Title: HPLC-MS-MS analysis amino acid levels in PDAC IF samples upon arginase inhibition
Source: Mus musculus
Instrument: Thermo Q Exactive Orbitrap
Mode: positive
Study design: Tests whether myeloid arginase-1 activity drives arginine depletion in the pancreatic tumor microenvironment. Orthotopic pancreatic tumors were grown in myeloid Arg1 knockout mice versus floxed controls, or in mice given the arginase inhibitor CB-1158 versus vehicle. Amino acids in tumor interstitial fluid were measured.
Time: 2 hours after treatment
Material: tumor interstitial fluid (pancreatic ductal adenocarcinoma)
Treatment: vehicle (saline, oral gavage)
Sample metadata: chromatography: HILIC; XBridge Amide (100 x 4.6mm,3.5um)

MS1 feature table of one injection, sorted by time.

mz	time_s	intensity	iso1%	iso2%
146.013	591	3.1e5	-	-
84.044	591	9.5e4	-	-
192.159	591	8.8e4	-	-
100.076	591	8.6e4	-	-
105.016	591	7.6e4	-	-
67.042	591	7.5e4	-	-
84.081	591	5.6e4	-	-
409.962	593	9.4e4	-	-
82.048	593	6.9e4	-	-
344.984	594	6.8e5	-	-
167.058	594	7.8e4	-	-
426.986	595	3.6e5	-	-
268.837	595	2.8e5	-	-
390.993	595	2.4e5	-	-
268.970	597	2.3e5	-	-
105.012	597	1.0e5	-	-
105.066	597	8.2e4	-	-
187.087	598	3.1e5	-	-
268.949	598	2.6e5	-	-
269.158	598	2.4e5	-	-
286.977	598	2.0e5	-	-
187.021	598	1.7e5	-	-
278.944	598	1.4e5	-	-
293.008	598	1.4e5	-	-
271.064	598	1.0e5	-	-
105.494	598	8.0e4	-	-
145.953	598	7.9e4	-	-
89.968	598	6.0e4	-	-
375.965	600	4.0e5	-	-
485.985	600	4.0e5	-	-
146.014	600	2.7e5	-	-
269.053	600	2.0e5	-	-
229.140	600	2.0e5	-	-
107.967	600	1.1e5	-	-
360.946	600	9.9e4	-	-
271.981	600	9.2e4	-	-
105.005	601	3.1e5	-	-
75.057	601	2.6e5	-	-
187.014	601	2.1e5	-	-
269.164	601	2.1e5	-	-
